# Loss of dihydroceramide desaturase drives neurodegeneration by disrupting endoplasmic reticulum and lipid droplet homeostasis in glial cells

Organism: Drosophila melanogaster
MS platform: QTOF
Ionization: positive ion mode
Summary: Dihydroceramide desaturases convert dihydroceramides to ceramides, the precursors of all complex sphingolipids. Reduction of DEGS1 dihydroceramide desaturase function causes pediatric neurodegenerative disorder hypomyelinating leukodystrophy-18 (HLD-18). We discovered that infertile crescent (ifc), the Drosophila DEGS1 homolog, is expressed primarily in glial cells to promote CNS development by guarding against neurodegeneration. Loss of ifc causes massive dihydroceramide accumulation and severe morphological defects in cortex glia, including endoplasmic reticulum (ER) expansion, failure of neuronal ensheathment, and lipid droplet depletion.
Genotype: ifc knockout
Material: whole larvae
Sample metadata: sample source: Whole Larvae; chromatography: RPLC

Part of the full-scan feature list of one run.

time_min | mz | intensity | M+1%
0.59 | 907.703 | 2.7e3 | 86
0.59 | 1014.862 | 2.7e3 | 59
0.59 | 312.362 | 2.7e3 | -
0.59 | 903.740 | 2.7e3 | -
0.59 | 981.693 | 2.6e3 | -
0.59 | 820.631 | 2.5e3 | -
0.59 | 874.777 | 2.5e3 | -
0.59 | 979.678 | 2.5e3 | -
0.59 | 974.732 | 2.5e3 | -
0.59 | 787.596 | 2.5e3 | -
0.59 | 969.735 | 2.5e3 | 65
0.59 | 947.694 | 2.5e3 | 89
0.59 | 941.704 | 2.3e3 | -
0.59 | 983.712 | 2.3e3 | -
0.59 | 990.859 | 2.3e3 | -
0.59 | 914.764 | 2.3e3 | 86
0.59 | 893.718 | 2.3e3 | -
0.59 | 827.596 | 2.3e3 | -
0.59 | 883.699 | 2.1e3 | 60
0.59 | 972.715 | 2.1e3 | -
0.59 | 990.732 | 2.0e3 | -
0.59 | 825.591 | 1.9e3 | -
0.59 | 1044.838 | 1.9e3 | -
0.59 | 801.588 | 1.9e3 | -
0.59 | 766.649 | 1.9e3 | -
0.59 | 155.107 | 1.8e3 | -
0.59 | 1028.839 | 1.8e3 | -
0.59 | 885.711 | 1.8e3 | -
0.59 | 284.331 | 1.8e3 | -
0.59 | 843.591 | 1.8e3 | -
0.59 | 811.600 | 1.7e3 | -
0.59 | 978.755 | 1.7e3 | -
0.59 | 899.768 | 1.7e3 | -
0.59 | 841.581 | 1.6e3 | -
0.59 | 1030.851 | 1.5e3 | -
0.59 | 901.798 | 1.5e3 | -
0.59 | 175.119 | 1.5e3 | -
0.59 | 878.807 | 1.5e3 | -
0.59 | 829.603 | 1.5e3 | -
0.59 | 519.477 | 1.4e3 | -
0.59 | 917.720 | 1.4e3 | -
0.59 | 764.642 | 1.4e3 | -
0.59 | 992.732 | 1.3e3 | -
0.59 | 886.725 | 1.3e3 | -
0.59 | 1042.828 | 1.3e3 | 85
0.59 | 818.622 | 1.3e3 | -
0.60 | 229.097 | 3.8e3 | -
0.60 | 242.917 | 3.2e3 | -
0.60 | 242.119 | 2.7e3 | -
0.60 | 156.077 | 2.2e3 | -
0.60 | 200.071 | 2.1e3 | -
0.60 | 110.071 | 2.0e3 | -
0.60 | 131.163 | 1.6e3 | -
0.60 | 210.150 | 1.5e3 | -
0.60 | 462.844 | 1.3e3 | -
0.61 | 440.862 | 2.1e3 | -
0.61 | 108.044 | 1.7e3 | -
0.61 | 136.062 | 1.6e3 | -
0.62 | 418.880 | 4.1e3 | -
0.62 | 93.037 | 1.5e3 | -
0.62 | 228.090 | 3.6e3 | -
0.62 | 111.056 | 1.3e3 | -
0.64 | 396.899 | 6.0e3 | -
0.64 | 276.196 | 1.5e3 | -
0.64 | 332.331 | 1.5e3 | -
0.65 | 220.935 | 5.9e3 | -
0.65 | 588.830 | 2.0e3 | -
0.66 | 288.290 | 1.2e3 | -
0.67 | 127.073 | 4.5e3 | -
0.67 | 105.954 | 6.3e3 | -
0.68 | 368.261 | 2.7e3 | -
0.68 | 792.788 | 2.4e3 | -
0.69 | 528.899 | 3.3e3 | -
0.69 | 135.084 | 2.4e3 | -
0.69 | 304.300 | 1.4e3 | -
0.70 | 610.811 | 1.7e3 | -
0.70 | 90.118 | 1.3e3 | -
0.71 | 594.844 | 4.1e3 | -
0.71 | 616.825 | 2.3e3 | -
0.72 | 968.751 | 2.0e3 | -
0.73 | 60.081 | 7.4e3 | 7
0.73 | 439.213 | 3.0e3 | -
0.74 | 374.917 | 7.5e3 | -
0.74 | 144.982 | 2.2e3 | -
0.74 | 397.379 | 2.0e3 | -
0.75 | 123.090 | 2.0e3 | -
0.76 | 114.091 | 1.9e3 | -
0.76 | 139.123 | 1.4e3 | -
0.78 | 355.242 | 6.6e3 | -
0.78 | 453.229 | 3.7e3 | -
0.78 | 343.258 | 2.3e3 | -
0.78 | 112.087 | 1.8e3 | -
0.78 | 329.242 | 1.4e3 | -
0.78 | 962.739 | 1.3e3 | -
0.78 | 383.363 | 1.3e3 | 42
0.80 | 726.844 | 3.5e3 | -
0.80 | 85.076 | 2.6e3 | -
0.80 | 131.961 | 1.6e3 | -
0.80 | 764.793 | 1.5e3 | -
0.81 | 122.096 | 2.0e3 | -
0.81 | 239.225 | 6.2e3 | -
0.81 | 155.129 | 3.9e3 | -
0.81 | 354.245 | 2.0e3 | -
0.81 | 202.925 | 1.3e3 | -
0.83 | 370.261 | 1.9e3 | -
0.84 | 381.241 | 2.3e3 | -
0.84 | 136.112 | 1.6e3 | -
0.84 | 356.245 | 1.3e3 | -
0.86 | 85.051 | 1.4e3 | -
0.86 | 83.911 | 4.6e3 | -
0.87 | 104.135 | 6.2e3 | -
0.87 | 748.826 | 4.4e3 | -
0.87 | 770.807 | 3.8e3 | -
0.87 | 142.118 | 2.3e3 | -
0.87 | 418.082 | 1.2e3 | -
0.88 | 90.935 | 1.9e3 | -
0.89 | 566.847 | 1.4e3 | -
0.90 | 436.093 | 1.6e3 | -
0.90 | 57.070 | 1.4e3 | -
0.91 | 572.862 | 6.3e3 | -
0.91 | 317.242 | 1.4e3 | -
0.91 | 125.107 | 2.1e3 | -
0.91 | 504.353 | 1.9e3 | -
0.91 | 153.138 | 1.5e3 | -
0.94 | 395.256 | 3.3e3 | 25
0.94 | 97.076 | 3.0e3 | -
0.94 | 225.209 | 2.4e3 | -
0.94 | 1320.679 | 1.2e3 | -
0.95 | 111.091 | 1.7e3 | -
0.95 | 394.260 | 1.4e3 | -
0.96 | 786.775 | 1.5e3 | -
0.96 | 419.087 | 1.3e3 | -
0.96 | 241.222 | 2.6e3 | -
0.96 | 412.866 | 2.2e3 | -
0.96 | 138.091 | 2.0e3 | -
0.96 | 240.229 | 1.5e3 | -
0.96 | 252.229 | 1.4e3 | -
0.97 | 550.880 | 7.4e3 | -
0.97 | 266.244 | 2.7e3 | -
0.97 | 437.098 | 2.1e3 | -
1.00 | 341.226 | 1.8e3 | -
1.00 | 880.106 | 1.3e3 | -
1.01 | 1190.105 | 2.7e3 | -
1.02 | 1260.284 | 5.4e3 | -
1.02 | 100.112 | 4.5e3 | -
1.02 | 924.789 | 3.3e3 | -
1.02 | 1189.854 | 2.6e3 | -
1.02 | 880.214 | 1.8e3 | -
1.02 | 923.531 | 1.6e3 | -
1.02 | 1298.698 | 1.4e3 | -
1.02 | 1282.930 | 1.3e3 | -
1.03 | 1296.117 | 7.5e3 | -
1.03 | 1260.373 | 7.3e3 | -
1.03 | 1296.206 | 7.1e3 | -
1.03 | 1296.385 | 4.7e3 | -
1.03 | 1425.727 | 4.0e3 | -
1.03 | 1188.355 | 3.9e3 | -
1.03 | 1262.374 | 3.5e3 | -
1.03 | 1188.442 | 3.2e3 | -
1.03 | 1188.522 | 3.0e3 | -
1.03 | 84.960 | 2.8e3 | -
1.03 | 1297.844 | 2.8e3 | -
1.03 | 1425.327 | 2.6e3 | 123
1.03 | 1261.007 | 2.4e3 | -
1.03 | 1056.757 | 2.3e3 | 67
1.03 | 983.845 | 2.2e3 | -
1.03 | 985.911 | 2.2e3 | -
1.03 | 1261.095 | 1.9e3 | -
1.03 | 1298.390 | 1.6e3 | -
1.03 | 1583.808 | 1.6e3 | -
1.04 | 983.508 | 7.6e3 | 36
1.04 | 1053.687 | 7.1e3 | 44
1.04 | 1296.298 | 6.7e3 | -
1.04 | 922.097 | 5.4e3 | -
1.04 | 1386.608 | 5.4e3 | -
1.04 | 983.310 | 5.2e3 | 99
1.04 | 1055.190 | 4.8e3 | -
1.04 | 1386.310 | 4.5e3 | 83
1.04 | 1134.741 | 4.5e3 | 83
1.04 | 1054.905 | 4.4e3 | 75
1.04 | 1054.974 | 4.1e3 | 76
1.04 | 1425.629 | 4.0e3 | -
1.04 | 1134.435 | 3.7e3 | -
1.04 | 1260.917 | 3.5e3 | -
1.04 | 1137.130 | 3.5e3 | -
1.04 | 1425.529 | 3.5e3 | -
1.04 | 1295.751 | 3.3e3 | -
1.04 | 1386.909 | 3.2e3 | -
1.04 | 1137.814 | 3.0e3 | -
1.04 | 1057.336 | 2.8e3 | -
1.04 | 1262.552 | 2.8e3 | -
1.04 | 1425.427 | 2.8e3 | 104
1.04 | 1298.023 | 2.7e3 | -
1.04 | 1229.134 | 2.7e3 | -
1.04 | 1426.025 | 2.6e3 | -
1.04 | 1190.023 | 2.4e3 | -
1.04 | 1540.455 | 2.3e3 | -
1.04 | 1155.670 | 2.2e3 | -
1.04 | 1229.218 | 2.2e3 | -
1.04 | 1189.775 | 2.0e3 | 81
1.04 | 986.113 | 2.0e3 | -
1.04 | 1298.292 | 2.0e3 | -
1.04 | 1144.716 | 1.7e3 | -
1.04 | 1282.562 | 1.6e3 | -
1.04 | 1276.720 | 1.5e3 | -
1.05 | 1260.464 | 8.6e3 | -
1.05 | 983.442 | 8.1e3 | -
1.05 | 1260.643 | 7.9e3 | -
1.05 | 983.376 | 7.5e3 | -
1.05 | 1053.760 | 7.0e3 | 53
1.05 | 1296.025 | 6.7e3 | -
1.05 | 1386.512 | 6.3e3 | -
1.05 | 1134.584 | 5.4e3 | 40
1.05 | 1055.119 | 5.3e3 | 74
1.05 | 1295.844 | 4.8e3 | -
1.05 | 983.708 | 4.7e3 | 82
1.05 | 1386.712 | 4.6e3 | -
1.05 | 1136.050 | 4.4e3 | 73
1.05 | 1134.816 | 4.1e3 | 79
1.05 | 983.775 | 4.0e3 | 87
1.05 | 1134.893 | 3.9e3 | 105
1.05 | 1296.472 | 3.8e3 | -
1.05 | 1136.281 | 3.8e3 | 93
1.05 | 1053.403 | 3.6e3 | -
1.05 | 984.976 | 3.5e3 | 70
1.05 | 1230.470 | 3.4e3 | -
1.05 | 1260.190 | 3.3e3 | -
1.05 | 1297.938 | 3.1e3 | -
1.05 | 985.043 | 3.0e3 | 77
1.05 | 1136.355 | 2.9e3 | -
1.05 | 1230.387 | 2.9e3 | -
1.05 | 1187.939 | 2.8e3 | 184
1.05 | 1231.887 | 2.8e3 | -
1.05 | 1296.662 | 2.7e3 | -
1.05 | 922.348 | 2.6e3 | -
1.05 | 1155.509 | 2.5e3 | -
1.05 | 1189.940 | 2.5e3 | -
1.05 | 1298.115 | 2.4e3 | -
1.05 | 1138.355 | 2.4e3 | -
1.05 | 1138.972 | 2.3e3 | -
1.05 | 1054.113 | 2.3e3 | -
1.05 | 985.172 | 2.2e3 | -
1.05 | 1057.561 | 2.1e3 | -
1.05 | 1262.825 | 2.1e3 | -
1.05 | 1247.005 | 1.9e3 | -
1.05 | 1155.425 | 1.8e3 | -
1.05 | 1540.232 | 1.8e3 | -
1.05 | 1540.672 | 1.8e3 | -
1.05 | 1282.837 | 1.7e3 | -
1.06 | 1053.833 | 7.5e3 | 50
1.06 | 1260.555 | 7.4e3 | -
1.06 | 1295.936 | 7.0e3 | -
1.06 | 1053.616 | 6.9e3 | -
1.06 | 1053.545 | 6.6e3 | -
1.06 | 1053.473 | 6.1e3 | 71
1.06 | 1134.508 | 5.8e3 | -
1.06 | 1134.662 | 5.5e3 | -
1.06 | 1135.971 | 5.4e3 | -
1.06 | 1260.825 | 4.8e3 | -
1.06 | 922.163 | 4.5e3 | -
1.06 | 922.226 | 4.1e3 | 49
1.06 | 984.843 | 4.0e3 | 69
1.06 | 1188.023 | 4.0e3 | -
1.06 | 1188.106 | 3.9e3 | -
1.06 | 1054.042 | 3.9e3 | -
1.06 | 1137.588 | 3.5e3 | 61
1.06 | 1136.199 | 3.5e3 | 104
1.06 | 1137.433 | 3.4e3 | -
1.06 | 1262.459 | 3.3e3 | -
1.06 | 1232.055 | 3.3e3 | -
1.06 | 1262.284 | 3.3e3 | -
1.06 | 922.286 | 3.3e3 | -
1.06 | 1137.661 | 2.9e3 | -
1.06 | 867.926 | 2.7e3 | -
1.06 | 984.574 | 2.7e3 | 139
1.06 | 1540.342 | 2.6e3 | -
1.06 | 1056.614 | 2.6e3 | -
1.06 | 1228.964 | 2.5e3 | -
1.06 | 1231.804 | 2.5e3 | 86
1.06 | 1232.137 | 2.3e3 | -
1.06 | 1187.855 | 2.3e3 | 188
1.06 | 1229.302 | 2.3e3 | -
1.06 | 1190.185 | 2.3e3 | -
1.06 | 1262.733 | 2.2e3 | -
1.06 | 1123.789 | 2.1e3 | -
1.06 | 1232.218 | 2.1e3 | -
1.06 | 1137.890 | 2.1e3 | -
1.06 | 1342.328 | 2.0e3 | -
1.06 | 1282.748 | 2.0e3 | -
1.06 | 1233.307 | 1.9e3 | -
1.06 | 1229.469 | 1.6e3 | -
1.06 | 1053.825 | 5.3e3 | 70
1.06 | 1055.047 | 4.5e3 | 92
1.06 | 1137.511 | 4.2e3 | 60
1.06 | 1055.255 | 4.2e3 | 98
1.06 | 1164.807 | 3.9e3 | 144
1.06 | 1056.191 | 3.5e3 | 68
1.06 | 983.241 | 3.5e3 | 188
1.06 | 1055.331 | 3.3e3 | 97
1.06 | 1134.968 | 3.2e3 | -
1.06 | 1296.570 | 3.0e3 | -
1.06 | 1056.475 | 2.9e3 | -
1.06 | 1136.508 | 2.6e3 | -
1.06 | 1057.758 | 2.6e3 | -
1.06 | 1228.881 | 2.5e3 | 111
1.06 | 1233.553 | 2.4e3 | -
1.06 | 1298.208 | 2.4e3 | -
1.06 | 1053.328 | 2.4e3 | -
1.06 | 1260.099 | 2.4e3 | -
1.06 | 1388.098 | 2.1e3 | -
1.06 | 1342.148 | 2.1e3 | -
1.06 | 274.274 | 2.1e3 | -
1.06 | 1342.419 | 2.1e3 | -
1.06 | 1155.350 | 1.6e3 | -
1.06 | 1276.551 | 1.4e3 | -
1.07 | 1386.408 | 5.5e3 | -
1.07 | 1053.904 | 4.7e3 | -
1.07 | 1059.256 | 3.2e3 | -
1.07 | 984.644 | 2.9e3 | 92
1.07 | 1262.644 | 2.6e3 | -
1.07 | 1055.399 | 2.3e3 | -
1.07 | 1184.301 | 2.2e3 | -
1.07 | 1295.667 | 2.2e3 | -
1.07 | 1425.229 | 2.0e3 | -
1.07 | 1248.208 | 1.9e3 | -
1.07 | 1057.973 | 1.8e3 | -
1.08 | 1162.810 | 6.9e3 | -
1.08 | 1137.361 | 5.0e3 | -
1.08 | 1110.881 | 4.5e3 | -
1.08 | 1230.752 | 3.9e3 | -
1.08 | 1230.973 | 3.6e3 | 65
1.08 | 1323.690 | 3.1e3 | 108
1.08 | 1233.641 | 3.0e3 | 86
1.08 | 1056.398 | 2.9e3 | -
1.08 | 1386.107 | 2.7e3 | -
1.08 | 1167.553 | 2.6e3 | 117
1.08 | 1327.637 | 2.6e3 | -
1.08 | 1158.302 | 2.5e3 | -
1.09 | 1260.740 | 6.1e3 | -
1.09 | 1161.934 | 6.1e3 | 66
1.09 | 1165.057 | 5.9e3 | -
1.09 | 1164.932 | 5.6e3 | -
1.09 | 1234.310 | 5.0e3 | -
1.09 | 1033.499 | 4.7e3 | -
1.09 | 1177.061 | 4.6e3 | -
1.09 | 1009.799 | 4.1e3 | -
1.09 | 1230.546 | 4.0e3 | -
1.09 | 1167.679 | 3.5e3 | -
1.09 | 1136.439 | 3.3e3 | -
1.09 | 1107.776 | 3.1e3 | -
1.09 | 1161.810 | 3.0e3 | -
1.09 | 1123.588 | 2.9e3 | -
1.09 | 1059.050 | 2.8e3 | 86
1.09 | 1163.062 | 2.4e3 | -
1.09 | 1168.182 | 2.4e3 | -
1.09 | 1551.334 | 2.3e3 | -
1.09 | 1007.256 | 2.2e3 | -
1.09 | 1334.198 | 2.2e3 | -
1.09 | 1233.397 | 2.1e3 | -
1.09 | 1264.892 | 2.1e3 | -
1.10 | 1331.203 | 6.7e3 | 45
1.10 | 1016.598 | 6.6e3 | -
1.10 | 1118.057 | 5.9e3 | -
1.10 | 1033.164 | 5.8e3 | -
1.10 | 1552.670 | 4.9e3 | -
1.10 | 1110.682 | 4.8e3 | -
1.10 | 1176.727 | 4.6e3 | -
1.10 | 1324.066 | 4.2e3 | -
1.10 | 1323.936 | 4.0e3 | -
1.10 | 1386.213 | 3.9e3 | 54
1.10 | 1165.432 | 3.8e3 | -
1.10 | 1323.810 | 3.6e3 | -
1.10 | 1009.984 | 3.6e3 | -
1.10 | 1331.780 | 3.6e3 | -
1.10 | 1233.756 | 3.6e3 | 137
1.10 | 1549.576 | 3.5e3 | -
1.10 | 1032.939 | 3.3e3 | 192
1.10 | 1107.981 | 3.2e3 | -
1.10 | 1176.617 | 3.1e3 | 124
1.10 | 1511.315 | 3.0e3 | -
1.10 | 1330.915 | 3.0e3 | 119
1.10 | 1177.172 | 2.9e3 | -
1.10 | 1549.075 | 2.9e3 | 141
1.10 | 1549.243 | 2.9e3 | 112
1.10 | 1334.783 | 2.9e3 | -
1.10 | 1164.682 | 2.8e3 | 172
1.10 | 932.049 | 2.4e3 | -
1.10 | 1549.911 | 2.4e3 | -
1.10 | 1334.055 | 2.3e3 | -
1.10 | 1334.638 | 2.3e3 | -
1.10 | 1159.062 | 2.3e3 | -
1.10 | 1035.717 | 2.1e3 | -
1.10 | 320.256 | 2.0e3 | -
1.10 | 1331.352 | 6.6e3 | -
1.10 | 1016.690 | 6.6e3 | -
1.10 | 1331.505 | 5.8e3 | -
1.10 | 1233.975 | 5.4e3 | -
1.10 | 1110.981 | 5.3e3 | -
1.10 | 1176.838 | 4.8e3 | -
1.10 | 1331.641 | 4.7e3 | -
